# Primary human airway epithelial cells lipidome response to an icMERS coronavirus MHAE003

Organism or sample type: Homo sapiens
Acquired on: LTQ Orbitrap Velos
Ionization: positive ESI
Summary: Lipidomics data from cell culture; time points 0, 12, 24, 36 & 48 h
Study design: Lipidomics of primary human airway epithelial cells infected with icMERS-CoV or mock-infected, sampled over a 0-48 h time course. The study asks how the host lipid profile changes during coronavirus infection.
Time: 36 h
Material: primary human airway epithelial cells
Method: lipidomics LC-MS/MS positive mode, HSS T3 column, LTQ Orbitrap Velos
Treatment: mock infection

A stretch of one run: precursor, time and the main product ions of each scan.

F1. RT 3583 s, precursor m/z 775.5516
184.1404:340 255.3189:157 386.3952:74 412.4667:44 511.5520:32 591.7550:161 607.7475:28 633.8243:64 634.9487:55 635.7816:322 653.7739:129 663.7247:223 664.7616:41 733.7550:999

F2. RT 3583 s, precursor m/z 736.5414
184.0730:355 185.0769:75 186.0786:38 227.1992:44 228.2033:40 244.8553:23 266.2840:999 292.2997:721 320.3310:33 395.7214:20 416.1075:23 551.3158:45 607.3940:22 636.5939:21

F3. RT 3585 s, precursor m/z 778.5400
184.1928:133 185.0801:62 389.4807:372 390.4474:999 418.4567:536 636.8962:76 637.8519:259 663.7592:196 719.0670:50 720.8856:88 733.8584:50 734.7587:272 735.8311:138 760.9291:301

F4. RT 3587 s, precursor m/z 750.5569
183.9763:175 361.4213:130 412.4916:114 414.6654:90 606.8031:172 607.8005:444 608.8308:219 609.9538:505 626.9374:62 662.5076:106 663.7482:999 664.6354:154 707.6809:73 732.7587:126

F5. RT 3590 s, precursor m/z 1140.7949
318.3646:98 363.4492:97 489.5479:114 506.2007:226 626.6150:197 637.2023:117 655.0732:999 817.0055:192 978.5170:257 979.2119:369 1060.2419:146 1060.9215:163 1095.2942:82 1123.1675:329

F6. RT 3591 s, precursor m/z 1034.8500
353.6624:335 378.3329:277 430.4290:274 521.3883:412 664.9227:480 701.5511:350 860.9395:374 914.4067:268 942.3647:448 977.0815:269 988.3098:519 1003.1133:999 1016.3495:291 1017.7831:482

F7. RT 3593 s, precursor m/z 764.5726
184.1673:758 577.4148:59 579.7643:218 584.8591:129 603.0063:79 609.8802:73 652.6587:89 663.6101:203 664.2161:78 664.8607:217 665.7642:999 666.8372:63 732.5792:63 747.0988:145

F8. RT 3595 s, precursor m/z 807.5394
184.1849:999 185.0912:408 186.1732:66 621.8387:32 622.9403:41 640.0405:51 652.4465:36 665.1366:42 666.1027:120 666.9178:600 731.9701:66 748.9275:138 764.8961:120 789.9410:229

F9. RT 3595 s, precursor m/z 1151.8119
508.1824:426 547.6079:185 553.5106:98 591.4030:181 625.7548:154 663.9100:242 664.8623:563 666.0480:999 722.2017:358 869.8883:349 881.7898:380 990.2421:593 1120.0781:256 1144.5939:299

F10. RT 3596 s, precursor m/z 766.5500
364.4076:232 389.4788:174 390.4409:379 404.4409:595 406.4719:100 418.5075:115 586.7632:999 588.9147:108 604.8383:342 625.8583:153 707.8390:118 723.6702:170 748.9944:468 749.8108:157

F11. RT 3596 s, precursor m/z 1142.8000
538.5840:999 639.1313:484 656.9703:468 764.0320:242 798.0953:243 851.4127:227 899.6333:271 978.9862:350 981.0634:580 1061.5796:456 1109.2240:271 1111.2666:717 1115.2987:381 1125.0542:794

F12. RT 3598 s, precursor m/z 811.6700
184.1254:999 628.7592:54 670.6444:87 751.9462:50 752.7708:445 793.9481:233

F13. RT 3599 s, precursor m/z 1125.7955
539.5428:330 638.9797:271 640.2572:999 802.1241:349 858.3054:285 869.7787:272 878.0183:294 964.1028:786 1009.9972:315 1012.0281:377 1050.1187:262 1051.8964:318 1066.2074:502 1067.0736:275

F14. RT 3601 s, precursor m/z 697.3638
340.1802:314 341.1104:43 566.9244:25 678.9974:52 680.3939:999

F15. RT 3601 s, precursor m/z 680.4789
617.8320:23 622.7825:35 624.4650:32 644.9434:57 645.8907:20 661.8984:50 662.8831:999 663.6721:172

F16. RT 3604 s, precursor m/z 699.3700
340.1925:82 341.1812:134 342.2719:136 568.8231:39 667.8318:23 680.5049:54 681.5936:320 682.5266:999 683.2443:26

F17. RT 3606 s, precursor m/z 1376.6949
485.3423:195 777.9932:224 787.8875:227 1011.0348:313 1173.0865:999 1321.2207:609 1344.2428:176

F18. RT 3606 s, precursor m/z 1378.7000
379.2426:229 796.8708:382 823.0435:894 840.8988:312 1012.2842:694 1014.1974:886 1015.1576:480 1092.1389:206 1176.0989:669 1266.5237:331 1288.7712:920 1347.2924:289 1361.6620:999

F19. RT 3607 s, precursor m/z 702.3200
364.3846:999 365.0378:100 390.4461:54 392.4539:50 645.6615:22 684.1547:60 684.7870:177

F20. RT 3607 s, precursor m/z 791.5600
184.0733:999 185.0770:300 186.0777:203 187.0814:24 264.2687:30

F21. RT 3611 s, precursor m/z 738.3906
266.2841:999 267.2874:797 268.2912:113 294.3148:39 295.3190:34

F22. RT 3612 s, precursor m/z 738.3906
420.4853:141 482.7361:228 608.6793:151 613.9202:193 651.2725:133 662.8948:194 663.7375:733 664.8773:154 678.9308:156 693.9491:152 694.8147:388 695.7556:999 719.8889:181 720.8740:358

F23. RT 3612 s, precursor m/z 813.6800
184.1338:999 185.2291:45 754.7598:66 755.7169:155 795.9492:183

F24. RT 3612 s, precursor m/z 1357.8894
668.9230:198 746.9235:468 763.4467:157 773.8824:151 788.8936:999 789.8832:703 830.9811:301 921.9635:120 993.1471:240 1074.1593:384 1212.4193:122 1256.4885:244 1322.4232:212 1340.0120:381

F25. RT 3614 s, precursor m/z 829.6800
184.1363:999 184.8159:72 309.3746:129 644.7722:30 770.8099:31 811.3247:24 811.9366:331

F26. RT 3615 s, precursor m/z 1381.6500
152.0096:51 221.2218:47 388.1207:85 391.9828:48 497.0660:50 813.2799:52 962.0974:53 1014.7290:244 1015.7448:999 1016.7466:315 1177.7893:250 1178.8352:66 1298.0580:61 1364.9427:51

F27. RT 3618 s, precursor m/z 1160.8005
554.4446:341 581.7621:176 599.5614:321 600.6182:260 656.9005:202 674.7046:283 836.8206:305 873.9364:196 876.9343:204 999.1329:999 1017.1150:340 1143.3699:535 1144.1786:170 1150.0167:315

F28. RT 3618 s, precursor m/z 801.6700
184.1270:999 185.1624:303 186.1577:93 658.8927:48 659.7864:36 660.8021:344 783.8812:330 784.6902:21

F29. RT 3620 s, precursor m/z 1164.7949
530.4176:267 533.6301:256 552.7957:302 562.4581:394 578.8989:243 701.0541:311 847.0403:262 942.9469:663 976.1398:350 1003.0659:615 1106.1689:460 1135.2482:423 1147.0878:999 1150.1460:260

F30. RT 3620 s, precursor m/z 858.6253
184.1057:132 185.0367:40 195.1734:24 246.1745:334 501.7859:24 603.7341:46 673.8478:999 717.9379:81 798.9626:25 800.1810:29 800.9585:37 840.1750:61 840.9897:119 841.9415:23

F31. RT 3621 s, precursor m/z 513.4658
158.1546:26 173.1567:226 173.7845:35 201.1887:999 201.8642:177 219.2193:79 457.4716:97 478.7707:28 495.7026:145

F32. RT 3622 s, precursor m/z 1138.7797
525.4714:229 538.9791:145 551.5747:162 577.8417:144 652.8879:401 664.8831:238 838.8094:197 855.6536:157 877.0741:242 1073.9861:241 1117.4092:202 1120.4949:198 1121.5498:999 1122.2338:213

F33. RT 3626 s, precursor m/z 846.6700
104.1071:76 114.0078:36 146.9822:129 184.0732:999 184.1697:88 185.0775:41 246.0883:65 309.2690:48 401.2101:42 465.1879:35 641.5839:63 661.6072:333 691.3313:33 787.5607:82

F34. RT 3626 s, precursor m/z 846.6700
659.8101:81 660.8932:104 661.8385:999 662.8552:23 787.8141:148 788.8696:42 828.9961:44

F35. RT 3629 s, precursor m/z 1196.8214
327.1246:139 560.7140:129 608.6229:161 620.8063:210 634.8244:194 710.8793:236 797.1090:388 872.9165:381 1035.2268:381 1085.2413:153 1120.8495:210 1137.3522:256 1178.8677:999 1179.5203:283

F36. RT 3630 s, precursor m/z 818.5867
146.9812:38 156.1382:183 179.9818:44 184.0730:999 185.0769:237 186.0773:245 187.0815:36 373.2405:89 441.2064:20 484.2499:26 633.5825:26 677.5456:41 759.5219:29

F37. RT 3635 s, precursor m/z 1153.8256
516.5482:406 550.6339:608 650.9527:628 669.1730:638 676.7981:557 686.9274:447 785.8391:466 914.9957:779 975.0726:456 993.0569:999 1033.2108:410 1097.3291:460 1137.1130:600 1138.2139:407

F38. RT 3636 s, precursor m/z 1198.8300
490.5515:145 596.6274:236 614.6498:166 712.1018:198 757.7788:198 838.9791:236 874.2750:130 899.9771:138 916.9709:253 983.2113:165 1036.9462:999 1087.1987:189 1139.1897:194 1181.3145:855

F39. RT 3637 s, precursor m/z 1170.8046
557.7030:198 568.5840:149 625.9183:144 666.9719:138 667.7751:160 683.9735:268 684.9863:177 847.0474:266 1009.0537:999 1014.2627:117 1059.3185:121 1113.3250:132 1153.2448:843 1154.1937:203

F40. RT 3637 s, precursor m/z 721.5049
184.1323:706 371.1719:999 372.0311:32 579.7854:95 580.7902:57 661.7155:22 675.8760:25 702.8322:79 703.8260:111 704.8137:34

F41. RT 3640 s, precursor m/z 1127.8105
411.7583:424 524.7567:720 543.7737:377 564.8771:372 611.8057:352 689.1235:368 1004.8314:661 1010.4478:364 1066.3602:342 1067.1528:473 1085.2194:369 1096.0720:699 1110.2977:999 1111.1399:615

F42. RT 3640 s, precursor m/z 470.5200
212.2372:824 213.2406:705 216.2321:94 240.2687:240 241.2720:285 268.3000:215 269.3033:306 296.3312:545 297.3345:999 298.3379:100 301.3294:107 451.5068:679 452.5098:116 470.5205:757

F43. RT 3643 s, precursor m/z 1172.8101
586.4204:205 612.3062:229 669.0199:734 671.2018:234 687.0018:393 794.9441:246 796.1440:235 848.9659:196 856.9084:187 1011.0571:999 1092.0807:295 1113.3359:200 1154.5118:309 1155.3972:701

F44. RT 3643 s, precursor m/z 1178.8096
656.6676:180 674.7643:184 692.3497:280 693.0125:999 693.8086:210 786.8160:156 832.9327:138 854.9471:208 897.0653:128 905.9867:200 993.1570:157 1017.0669:878 1160.5721:294 1161.3346:305

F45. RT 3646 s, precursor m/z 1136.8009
632.8937:391 635.4247:279 648.8580:110 650.8572:999 796.9536:238 812.9038:59 1084.1262:485 1104.6951:229 1119.5500:236

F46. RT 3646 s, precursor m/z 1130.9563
522.6920:161 569.7957:238 570.5763:140 576.1426:122 626.8722:708 644.8643:999 807.0220:294 941.0792:156 969.0740:964 1049.5308:211 1071.4362:128 1085.3226:172 1113.1628:170 1122.7073:130

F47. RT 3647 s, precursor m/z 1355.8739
757.8492:185 760.9928:111 768.7914:142 788.9526:242 807.9460:123 856.8671:101 870.3727:124 885.9634:190 936.1362:210 1065.1467:999 1251.5629:102 1296.5800:107 1324.4375:388 1338.4082:272

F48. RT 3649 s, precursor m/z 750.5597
184.1773:357 281.2049:102 390.4025:542 391.3416:125 435.7059:171 607.7344:116 609.8052:437 649.9136:116 663.7949:999 691.5184:102 706.0873:155 707.6678:923 718.8241:259 732.9205:413

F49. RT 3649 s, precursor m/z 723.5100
184.1870:278 340.2968:105 370.8984:72 621.4967:123 622.6786:290 664.6929:409 665.8657:87 666.9160:85 667.8257:196 677.7020:339 678.7526:364 704.9874:299 705.8569:479 706.6832:999

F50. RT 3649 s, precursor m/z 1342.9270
613.7682:95 715.7538:188 740.7697:528 771.6432:202 908.0613:163 1053.0210:506 1054.2942:279 1087.9745:999 1092.1440:95 1182.1506:133 1224.5106:212 1308.4944:241 1316.6609:207 1326.6371:421

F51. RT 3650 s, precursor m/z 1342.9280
446.4771:218 549.7973:308 747.2781:562 825.9247:75 940.9746:247 1018.8544:93 1052.1903:527 1181.1125:407 1199.1450:666 1240.4030:269 1265.7548:99 1325.4048:999

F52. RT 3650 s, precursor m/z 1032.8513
371.3116:297 450.7421:305 564.9006:999 565.8097:445 603.9010:203 694.8214:196 738.7454:198 921.1047:226 952.4893:215 973.1364:201 974.9015:304 976.9104:676 1015.1499:880 1016.1180:196

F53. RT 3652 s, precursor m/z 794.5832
184.1315:62 609.7803:66 614.8197:49 632.9165:67 639.8525:106 653.7878:615 670.8685:52 671.8552:121 696.9348:91 734.7600:60 735.8167:999 750.7969:73 751.7561:800 777.0071:182

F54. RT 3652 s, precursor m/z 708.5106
184.0730:230 185.0764:43 337.3092:23 338.3154:34 495.2636:192 551.3287:534 605.5370:21 607.3900:999 663.4529:793

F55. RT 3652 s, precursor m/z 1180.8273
613.8345:110 618.6470:82 619.7095:80 636.8558:89 640.9408:106 676.7623:180 694.9680:999 821.9741:94 941.0396:80 1019.0244:367 1137.5166:187 1138.2085:81 1142.4890:141 1163.3751:187

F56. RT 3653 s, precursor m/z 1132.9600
106.9144:22 180.0473:20 264.2680:74 265.2713:48 292.3017:34 293.3023:31 364.1913:23 527.1545:43 553.3054:24 750.0635:20 970.7151:999 971.7173:119 978.0106:26

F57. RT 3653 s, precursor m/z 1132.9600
626.9304:53 627.7986:92 628.8015:83 630.2212:32 644.8099:91 645.9823:125 646.8182:156 808.9214:51 970.9993:999 971.9877:416

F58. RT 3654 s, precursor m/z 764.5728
184.1752:113 185.1555:36 294.3146:37 480.7506:43 537.7558:48 579.8052:172 663.8168:322 664.8347:376 665.7250:999 706.8971:58 720.8676:37 721.8959:105 746.5828:107 747.9755:36

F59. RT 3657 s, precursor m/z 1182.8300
600.7820:110 606.7668:146 622.7980:228 640.7766:109 695.9525:191 734.0071:83 857.9142:116 858.9823:166 936.9059:94 962.2770:81 1021.0100:999 1022.1146:133 1053.6566:112 1165.4755:136

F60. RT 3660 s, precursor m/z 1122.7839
493.4401:283 536.5570:166 548.4900:142 562.6271:107 618.8931:147 681.7185:169 797.9873:333 798.9948:117 838.6250:108 1011.1454:200 1066.7394:188 1070.2164:186 1098.8423:211 1105.0854:999

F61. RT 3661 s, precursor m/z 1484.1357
364.4207:114 392.4303:319 589.9600:118 613.8293:158 729.9623:46 730.8229:475 736.7434:43 753.7927:83 754.8221:999 780.7636:40 977.0895:209 981.0209:210 1005.1841:45 1343.4805:42

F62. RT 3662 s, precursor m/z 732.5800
184.1085:224 339.4014:74 340.4081:82 364.4027:999 365.3709:881 366.3678:205 368.4352:340 369.4402:83 391.4508:27 392.4479:319 393.4245:373 394.4305:82 713.7913:452 714.8055:183

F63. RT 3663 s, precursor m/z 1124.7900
311.3700:72 520.4376:205 522.5486:999 538.6387:136 620.9101:100 718.6617:69 825.2123:71 857.7338:118 899.6356:71 910.0732:129 1049.0514:140 1054.0532:94 1088.8265:229 1107.1810:370

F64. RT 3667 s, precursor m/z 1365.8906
556.9504:184 576.5922:187 779.0275:329 880.2817:238 982.6495:191 999.8589:452 1000.9501:235 1027.3032:207 1105.2811:250 1163.3800:278 1204.2201:200 1291.8580:303 1340.6426:506 1348.4686:999

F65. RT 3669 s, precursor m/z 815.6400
184.1734:999 185.1096:217 186.0291:62 630.7011:158 797.9404:210

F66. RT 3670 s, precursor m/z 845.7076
184.2006:734 659.8933:113 660.8407:999 827.9856:82

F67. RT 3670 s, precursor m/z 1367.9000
758.9438:375 773.0061:839 779.6821:373 821.1029:391 938.9609:383 949.0315:987 989.9750:564 1113.1412:373 1120.2391:548 1237.9337:578 1307.1912:565 1335.3864:612 1349.3964:674 1350.2369:999

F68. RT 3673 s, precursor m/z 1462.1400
339.3406:129 364.4007:83 392.4440:269 590.0338:63 590.8708:173 591.8019:101 730.7568:739 731.7892:999 732.8372:656 954.1127:98 955.1566:79 981.1021:69 982.1250:130 983.2334:240

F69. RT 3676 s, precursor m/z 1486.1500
390.4235:188 392.3864:236 393.4005:37 589.7454:128 615.8103:145 729.8706:43 730.7860:441 731.7323:36 738.8613:43 754.9720:94 755.8536:102 756.8242:999 979.0845:186 1007.0566:286

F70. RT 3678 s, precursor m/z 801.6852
184.2023:999 185.1586:38 658.8279:78 659.8269:68 660.8390:389 783.9348:142

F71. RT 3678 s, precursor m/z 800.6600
184.0833:243 185.0008:32 657.8124:76 658.8898:141 659.7870:999 660.5503:47 782.8527:22

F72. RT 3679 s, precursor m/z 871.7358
685.8580:140 686.8624:999 758.9012:41 759.8917:36 811.8304:38 812.8462:30 813.9399:40 839.8455:20 854.0082:141 854.9255:31

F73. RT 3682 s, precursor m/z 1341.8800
549.4615:120 567.0375:93 680.6239:93 730.7227:115 738.7444:129 746.8823:141 772.8907:169 773.9083:305 774.9628:999 1057.4022:108 1252.3459:140 1306.2643:124 1312.0059:90 1324.2050:99

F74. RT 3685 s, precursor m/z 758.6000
184.1238:520 364.3793:154 365.3597:186 368.4533:262 369.4266:137 390.3947:682 391.4016:999 392.3972:567 418.4241:337 419.4287:457 420.4644:345 617.7630:264 739.8314:144 740.8235:614

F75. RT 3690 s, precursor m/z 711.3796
340.1514:254 577.7241:202 578.8396:97 580.9076:50 586.8151:60 587.8102:55 590.7938:62 591.8398:49 612.7722:56 613.8115:49 655.6934:87 665.7133:84 692.9087:324 694.2831:999

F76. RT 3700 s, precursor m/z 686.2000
149.0448:548 221.0842:480 225.0429:477 239.0946:310 285.0095:246 341.0177:437 343.0155:401 355.0699:565 356.0699:354 357.0672:555 359.0283:999 360.0287:614 361.0258:960 431.0865:450

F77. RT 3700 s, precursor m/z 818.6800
184.1708:999 185.1653:128 631.8866:27 633.0294:68 633.8337:919 759.8711:34 800.0286:39 800.9546:446 801.9493:26

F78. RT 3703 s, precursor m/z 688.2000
221.0840:290 343.0150:445 356.0703:298 357.0670:806 358.0673:335 359.0327:335 359.0562:305 360.0285:370 361.0255:999 362.0261:398 363.0237:387 431.0865:772 432.0870:432 433.0847:688

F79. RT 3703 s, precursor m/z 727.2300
363.4044:236 364.4006:999 365.4372:332 391.3903:130 586.8283:145 595.7941:186 596.9727:279 610.0293:159 627.7157:541 628.7953:228 670.7708:124 691.8652:113 708.8713:408 709.8270:545

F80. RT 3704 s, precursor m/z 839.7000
184.1422:999 468.6690:253 470.6574:88 632.7355:24 656.8307:41 699.9464:30 726.9183:24 752.7388:22 779.8723:76 780.8098:481 781.8649:28 792.6626:33 821.8844:420 822.5839:33

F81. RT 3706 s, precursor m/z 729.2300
95.0855:40 109.1010:34 123.1170:26 135.1167:33 265.2533:30 292.2998:67 337.2739:62 339.2892:999 340.2928:205 365.3051:142 366.3074:59 390.2753:123 391.2879:29 597.6344:34

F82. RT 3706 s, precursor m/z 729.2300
339.3988:171 364.4153:167 365.4338:83 366.4438:26 390.4113:999 391.3891:204 392.4329:73 587.8425:24 597.8813:75 612.7644:70 710.7422:188 711.8539:112

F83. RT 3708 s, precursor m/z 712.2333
106.9109:23 253.7337:20 260.8328:27 266.2839:136 294.3153:999 295.3185:199 324.3254:25 352.3909:38 371.4104:25 510.2515:21 610.5499:66 628.5644:23 630.2731:25 662.2171:25

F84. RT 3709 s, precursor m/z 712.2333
430.3683:143 551.5557:138 581.9167:215 595.9022:143 610.8343:389 611.8937:161 656.8629:176 657.7527:136 667.6631:302 668.8220:123 676.9961:483 678.0208:153 694.8779:900 695.8861:999

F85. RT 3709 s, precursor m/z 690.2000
344.2137:77 345.1847:116 357.1803:95 358.2492:88 359.2024:92 431.2262:302 432.2477:440 433.2131:759 434.2356:418 435.2266:305 633.6450:999 634.6467:712 671.8491:80 672.8704:79

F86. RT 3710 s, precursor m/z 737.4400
322.1896:268 323.2263:205 324.2516:264 363.6995:251 378.8871:260 379.6505:999 438.6889:173 604.8538:215 613.8102:215 639.9109:186 692.8298:105 718.9435:200 720.0170:489 720.6592:882

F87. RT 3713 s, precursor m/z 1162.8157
554.0637:141 628.5620:145 657.0205:500 658.0846:892 658.9024:999 675.0134:261 675.9647:672 676.8640:975 838.8666:308 893.0073:132 941.8888:195 1001.1394:885 1021.1907:152 1145.1858:676

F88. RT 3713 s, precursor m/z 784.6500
184.1884:156 390.4569:725 391.4420:999 392.4311:551 394.4818:342 395.4769:216 418.4834:76 419.4709:115 420.4714:70 643.8170:176 724.6222:68 725.7628:65 765.9546:149 766.8945:464

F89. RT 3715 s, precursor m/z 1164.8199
551.6469:349 552.6486:291 582.7205:596 676.9517:584 802.7252:313 867.1428:322 986.1813:393 1003.0475:316 1053.1304:570 1107.3109:479 1109.2803:311 1130.1122:492 1147.3435:999 1150.0861:785

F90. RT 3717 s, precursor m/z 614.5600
264.2688:759 265.2719:483 292.3002:372 325.3652:275 353.3973:376 380.4247:275 381.4289:667 398.3974:311 399.4016:664 426.4295:413 427.4341:999 428.4370:356 455.4652:311 595.6219:493

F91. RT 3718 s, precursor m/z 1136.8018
532.4185:137 619.8534:103 630.8855:206 631.7891:999 632.8175:727 634.9578:228 648.9153:406 649.8685:964 650.8630:932 795.0007:85 812.8536:344 974.0989:204 975.1733:561 1119.3530:87
